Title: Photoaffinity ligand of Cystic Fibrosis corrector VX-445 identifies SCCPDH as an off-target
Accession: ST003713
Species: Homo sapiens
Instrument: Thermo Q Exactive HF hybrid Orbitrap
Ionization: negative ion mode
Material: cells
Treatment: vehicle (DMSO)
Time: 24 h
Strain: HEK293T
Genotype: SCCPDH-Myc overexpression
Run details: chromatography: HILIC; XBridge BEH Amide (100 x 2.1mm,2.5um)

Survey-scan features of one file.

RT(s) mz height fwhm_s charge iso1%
414 88.040 1.2e6 1 - -
415 130.061 9.6e5 1 - -
415 88.040 2.2e6 1 - -
415 130.061 2.2e6 1 - -
417 88.040 5.5e6 3 - -
417 89.024 4.7e5 8 - -
418 100.933 5.4e5 10 - -
418 116.928 3.5e5 6 - -
419 88.040 6.0e6 2 1 3
419 130.061 3.9e6 6 1 5
420 108.012 3.4e5 3 1 3
420 133.013 4.6e5 2 - -
421 88.040 4.5e6 2 - -
422 116.928 6.9e5 5 - -
422 133.014 6.8e5 2 - -
422 130.050 3.1e5 2 - -
422 110.985 1.1e6 2 - -
423 237.091 3.1e6 5 1 9
423 130.050 3.7e5 3 - -
423 110.985 1.3e6 1 1 1
424 231.932 8.7e5 6 - -
424 100.933 3.9e5 7 - -
424 78.959 1.0e6 5 - -
424 110.985 1.3e6 2 - -
424 116.928 6.0e5 3 - -
425 320.063 3.7e5 6 - -
426 110.985 1.1e6 3 - -
428 110.984 5.7e5 3 - -
431 116.928 4.2e5 2 - -
431 100.933 4.4e5 4 - -
432 89.024 4.0e5 6 - -
434 100.933 4.5e5 2 - -
435 118.050 6.2e5 1 - -
436 116.928 5.0e5 4 - -
436 118.050 2.6e6 2 - -
437 118.050 5.0e6 1 - -
437 133.013 7.9e5 2 - -
437 74.025 5.4e5 2 - -
438 118.050 1.0e7 1 - -
439 89.024 4.1e5 8 - -
439 290.021 3.5e5 6 - -
439 116.928 8.8e5 7 - -
440 118.050 1.2e7 2 1 5
440 74.025 8.6e5 3 - -
440 259.091 8.2e5 8 - -
440 100.933 4.6e5 7 - -
440 133.014 1.4e6 5 - -
440 258.979 5.7e5 7 1 5
441 89.024 4.1e5 1 - -
442 118.050 1.1e7 4 1 0
442 160.061 6.8e5 3 1 7
442 100.933 4.1e5 23 - -
443 160.061 6.6e5 2 - -
444 118.050 3.6e6 1 - -
445 133.014 1.5e6 2 - -
445 231.932 5.9e5 13 1 5
445 89.024 4.2e5 4 - -
446 133.014 1.5e6 2 1 5
446 112.985 3.4e5 5 - -
448 320.063 2.6e6 6 1 13
448 302.052 6.9e5 6 1 13
448 342.044 3.3e5 8 1 12
450 133.013 6.2e5 2 - -
454 116.928 3.3e5 3 - -
455 116.928 3.1e5 5 - -
456 89.024 3.5e5 3 - -
457 112.985 2.8e5 4 - -
459 116.928 3.0e5 1 - -
461 145.061 5.0e5 1 - -
463 133.014 5.6e5 2 - -
463 89.024 3.6e5 6 - -
463 145.061 4.0e6 2 - -
463 127.051 4.2e5 1 - -
464 146.045 3.0e5 1 - -
464 145.061 6.1e6 1 - -
464 128.035 5.3e5 1 - -
464 146.045 2.0e6 1 - -
464 133.013 1.2e6 1 - -
464 116.928 4.8e5 5 - -
465 145.061 9.7e6 1 1 6
465 127.051 8.4e5 1 - -
465 89.024 3.4e5 1 - -
465 147.049 4.5e5 1 - -
466 102.056 1.5e6 2 - -
466 145.061 1.1e7 4 - -
466 127.051 9.9e5 2 1 5
466 116.928 4.0e5 7 - -
466 168.990 3.3e5 2 - -
466 96.970 3.3e5 1 - -
467 133.014 1.5e6 2 - -
467 146.064 6.1e5 2 1 13
467 138.984 3.5e5 2 1 5
467 128.035 4.8e6 1 - -
468 133.013 1.6e6 6 - -
468 96.969 4.5e5 2 - -
468 89.024 4.1e5 5 - -
469 146.045 3.9e7 1 1 6
469 128.035 6.3e6 2 1 5
469 102.056 5.2e6 2 1 4
469 138.984 4.1e5 5 - -
469 231.932 3.3e5 17 1 7
469 118.050 2.9e5 5 - -
469 146.045 4.1e7 2 1 6
469 102.056 5.2e6 2 1 4
469 315.081 6.7e5 7 - -
470 128.035 6.5e6 3 - -
470 89.024 4.1e5 2 - -
470 168.990 5.0e5 4 - -
470 245.971 3.8e5 8 - -
471 146.042 3.7e5 2 - -
471 96.970 4.2e5 4 - -
471 102.056 4.1e6 2 - -
471 147.048 1.5e6 2 - -
471 168.990 5.1e5 2 - -
471 104.035 3.7e5 4 1 4
472 245.043 3.4e6 4 1 7
472 89.024 4.1e5 14 - -
472 102.056 1.9e6 2 - -
475 146.045 6.7e6 3 - -
475 133.014 7.6e5 3 - -
475 116.928 3.1e5 3 - -
477 146.045 1.7e6 2 - -
477 116.928 3.0e5 10 - -
477 131.046 3.3e5 5 - -
478 302.101 6.3e5 5 1 9
479 146.045 9.7e5 4 - -
486 89.024 3.1e5 2 - -
490 89.024 3.3e5 3 - -
490 133.014 3.1e5 3 - -
490 171.006 1.5e6 2 - -
492 171.006 2.1e6 2 - -
492 214.048 8.3e5 6 1 5
492 133.013 4.4e5 3 - -
494 478.090 8.7e5 7 1 15
494 133.013 6.1e5 2 - -
495 179.056 3.2e5 1 - -
495 171.006 1.3e6 2 - -
496 613.161 1.2e6 5 1 23
497 231.931 3.2e5 17 - -
497 116.928 3.4e5 2 - -
497 146.045 3.7e5 2 - -
497 133.013 1.1e6 3 - -
498 306.077 2.4e7 7 1 11
498 191.019 3.3e5 8 - -
498 128.035 4.5e5 4 - -
499 203.067 9.5e5 2 - -
499 78.959 3.1e5 4 - -
499 171.006 2.6e6 4 1 3
499 146.045 7.9e5 2 - -
499 133.013 1.4e6 3 1 6
499 320.062 4.5e5 6 - -
499 161.045 3.9e5 3 1 8
499 225.061 1.4e7 5 1 8
499 179.056 4.9e6 5 1 6
499 89.024 3.9e5 4 - -
500 393.073 1.4e6 3 1 11
500 203.067 1.4e6 3 1 8
500 146.045 8.3e5 4 1 6
500 328.059 5.6e5 4 1 11
500 96.970 3.1e5 3 - -
501 346.056 2.1e6 4 1 12
501 116.928 9.5e5 5 - -
501 78.959 2.9e5 2 - -
501 96.969 3.1e5 2 - -
501 133.013 1.5e6 2 - -
502 229.012 4.1e5 4 1 7
502 275.089 4.0e5 3 1 14
502 215.033 8.1e5 4 1 8
502 112.985 3.4e5 4 - -
502 132.029 4.8e5 1 - -
503 112.985 3.3e5 9 - -
504 89.024 3.7e5 6 - -
504 116.928 4.7e5 2 - -
504 132.030 9.9e5 2 - -
505 133.014 7.9e5 2 - -
506 168.043 3.2e5 2 - -
506 323.029 5.5e5 6 1 10
506 132.030 1.2e6 4 - -
509 132.030 9.2e5 4 - -
509 228.064 5.8e5 12 1 6
510 168.043 4.2e5 5 1 5
510 89.024 3.5e5 2 - -
511 133.014 7.5e5 2 - -
511 96.970 6.0e5 1 - -
511 189.051 4.1e5 4 1 8
512 78.959 8.3e5 1 - -
512 89.024 3.3e5 3 - -
513 96.970 3.8e6 2 - -
513 96.970 4.4e6 1 - -
513 78.959 2.4e6 2 - -
513 96.970 6.3e6 1 - -
513 78.959 2.2e6 1 - -
514 196.894 3.2e5 2 - -
514 78.959 2.6e6 1 - -
515 96.970 8.0e6 1 - -
515 194.946 2.8e6 7 1 0
515 176.935 1.7e6 4 - -
515 292.924 1.4e6 7 - -
516 96.970 8.7e6 2 1 0
516 89.024 3.3e5 2 - -
516 78.959 3.2e6 3 - -
516 196.894 4.4e5 3 - -
516 390.901 4.4e5 7 - -
516 89.024 3.4e5 2 - -
517 96.970 8.0e6 4 - -
517 78.959 3.0e6 1 1 0
517 89.024 3.7e5 1 - -
517 261.073 3.5e5 6 - -
522 96.969 2.7e6 2 - -
522 78.959 1.2e6 2 - -
523 96.970 2.1e6 1 - -
524 133.014 3.7e5 5 - -
525 78.959 6.2e5 1 - -
526 78.959 5.2e5 2 - -
529 133.014 3.8e5 4 - -
533 96.970 9.2e5 3 - -
533 133.013 3.6e5 3 - -
535 96.970 8.9e5 2 - -
536 133.014 3.3e5 3 - -
538 133.014 3.1e5 3 - -
540 96.970 8.7e5 4 - -
541 96.969 8.8e5 1 - -
541 96.970 8.8e5 1 - -
543 307.115 5.1e5 5 1 12
544 154.062 7.3e5 2 - -
545 78.959 4.4e5 8 - -
545 133.014 4.1e5 4 - -
546 78.959 4.8e5 1 - -
546 96.970 9.6e5 1 - -
547 154.062 1.1e6 3 1 7
547 133.014 5.4e5 4 - -
548 173.104 7.1e5 6 1 7
548 191.019 2.8e5 2 - -
549 78.959 5.2e5 3 - -
549 89.024 3.3e5 8 - -
549 96.969 1.1e6 1 - -
550 78.959 5.2e5 2 - -
551 96.970 1.1e6 3 - -
553 96.970 1.0e6 4 - -
555 89.024 3.1e5 7 - -
556 96.970 9.7e5 1 - -
557 78.959 4.3e5 2 - -
559 96.970 1.1e6 4 - -
560 78.959 4.4e5 2 - -
560 96.970 1.1e6 7 - -
561 96.970 1.1e6 2 - -
561 259.023 4.6e5 22 1 7
561 133.014 6.8e5 4 1 4
561 145.098 6.8e5 3 1 7
561 89.024 3.1e5 2 - -
563 272.054 1.0e6 5 1 8
563 89.024 3.4e5 33 - -
566 273.038 7.1e5 5 1 8
567 96.970 1.0e6 6 - -
575 96.970 9.7e5 5 - -
575 96.970 9.2e5 2 - -
582 96.970 9.5e5 4 - -
586 96.970 9.1e5 2 - -
587 96.970 9.7e5 2 - -
589 96.970 9.3e5 2 - -
591 96.970 9.0e5 2 - -
591 96.970 9.2e5 2 - -
593 96.970 8.7e5 1 - -
596 191.019 3.4e5 48 - -
597 96.970 8.9e5 5 - -
598 191.019 4.1e5 2 - -
598 377.114 3.6e5 7 1 14
598 540.054 3.6e5 6 1 15
599 662.104 2.3e6 6 1 24
600 191.019 4.4e5 2 - -
601 221.060 2.7e6 2 - -
602 191.019 5.0e5 2 - -
603 221.060 3.6e6 5 1 8
603 319.037 3.8e5 6 1 8
604 259.023 3.1e5 7 - -
604 191.019 5.2e5 6 - -
604 89.024 3.1e5 10 - -
605 333.060 2.0e6 5 1 10
608 96.970 8.7e5 2 - -
609 89.024 3.0e5 10 - -
615 96.969 7.7e5 2 - -
618 613.141 3.0e5 4 1 20
622 386.940 3.3e5 7 1 35
622 272.959 2.4e6 7 1 23
622 114.988 6.9e5 2 - -
622 158.978 1.0e7 3 1 13
623 96.960 1.9e6 1 - -
623 89.024 2.8e5 7 - -
623 130.983 9.8e5 6 1 3
623 114.988 8.8e5 3 1 14
623 274.957 6.6e5 4 - -
624 158.978 1.1e7 3 1 13
624 96.960 3.8e6 1 - -
624 674.051 5.0e5 5 1 35
625 606.076 4.1e6 6 1 19
625 96.960 4.6e6 1 - -
625 164.934 6.0e5 3 1 1
626 114.988 8.3e5 3 - -
626 96.960 4.8e6 3 - -
628 96.969 5.7e5 3 - -
629 159.980 5.9e5 1 - -
629 96.960 1.7e6 1 - -
632 158.978 1.6e6 1 1 17
632 96.960 5.9e5 3 - -
636 96.970 5.8e5 1 - -
636 96.970 6.0e5 2 - -
637 96.970 5.6e5 1 - -
638 96.970 6.0e5 1 - -
639 174.956 2.9e5 4 - -
639 96.970 6.3e5 3 - -
640 158.978 4.4e5 1 - -
640 174.956 2.9e5 1 - -
641 174.956 3.2e5 2 - -
643 158.978 3.1e5 1 - -
645 158.978 2.9e5 2 - -
645 96.970 6.4e5 2 - -
645 565.049 1.6e6 8 1 17
646 191.019 4.1e5 4 - -
647 96.970 6.5e5 3 - -
647 191.019 4.3e5 2 - -
649 191.019 4.3e5 2 - -
654 191.019 3.8e5 2 - -
658 191.019 6.5e5 9 1 7
658 611.146 6.7e5 6 1 22
659 96.970 6.3e5 10 - -
662 174.956 5.9e5 20 - -
662 96.970 5.4e5 2 - -
665 96.970 5.4e5 1 - -
665 96.970 5.4e5 6 - -
666 174.956 2.2e6 2 - -
667 146.961 3.0e5 2 - -
669 146.961 4.0e5 2 - -
670 146.961 4.3e5 2 - -
670 174.956 4.4e6 12 - -
671 304.914 2.9e5 10 - -
673 96.970 5.2e5 3 - -
677 96.970 5.3e5 5 - -
680 96.970 5.1e5 2 - -
681 96.970 5.3e5 3 - -
684 96.970 5.1e5 2 - -
685 579.028 4.0e5 6 1 16
695 96.970 5.1e5 4 - -
697 174.956 1.1e6 8 - -
698 96.970 5.0e5 4 - -
701 96.970 4.9e5 3 - -
701 191.019 2.8e5 9 - -
704 174.956 8.9e5 6 - -
707 96.970 5.0e5 6 - -
710 96.970 5.0e5 5 - -
713 191.019 3.8e5 10 - -
716 191.019 3.5e5 2 - -
716 96.970 5.0e5 2 - -
717 96.970 4.5e5 2 - -
717 174.956 6.8e5 7 - -
718 96.970 4.9e5 2 - -
718 191.019 3.5e5 3 - -
721 96.970 4.7e5 2 - -
722 191.019 3.5e5 2 - -
722 96.970 4.8e5 1 - -
723 191.019 3.8e5 1 - -
724 174.956 6.2e5 1 - -
725 191.019 3.7e5 2 - -
726 96.970 4.5e5 1 - -
727 96.970 4.6e5 2 - -
728 191.019 3.8e5 3 - -
731 174.956 5.7e5 5 - -
732 191.019 3.9e5 4 - -
733 96.970 4.7e5 2 - -
735 191.019 4.1e5 2 - -
735 96.970 4.6e5 2 - -
736 174.956 5.2e5 2 - -
738 174.956 5.0e5 1 - -
740 174.956 5.0e5 2 - -
741 191.019 4.3e5 3 - -
742 96.970 4.7e5 6 - -
742 174.956 4.9e5 3 - -
745 191.019 4.4e5 1 - -
746 174.956 4.9e5 11 - -
748 191.019 4.4e5 3 - -
749 96.970 4.6e5 5 - -
753 191.019 4.6e5 8 - -
756 174.956 4.3e5 2 - -
757 96.970 4.6e5 3 - -
757 191.019 4.5e5 1 - -
757 96.970 4.4e5 2 - -
758 191.019 4.5e5 2 - -
759 174.956 4.2e5 4 - -
760 191.019 4.6e5 2 - -
760 96.970 4.4e5 2 - -
761 96.969 4.4e5 1 - -
762 174.956 4.0e5 2 - -
764 174.956 4.1e5 1 - -
766 191.019 4.8e5 5 - -
769 174.956 3.8e5 2 - -
769 96.970 4.4e5 7 - -
769 174.956 3.7e5 1 - -
772 96.970 4.3e5 2 - -
772 191.019 4.7e5 2 - -
773 174.956 3.8e5 3 - -
774 96.970 4.3e5 3 - -
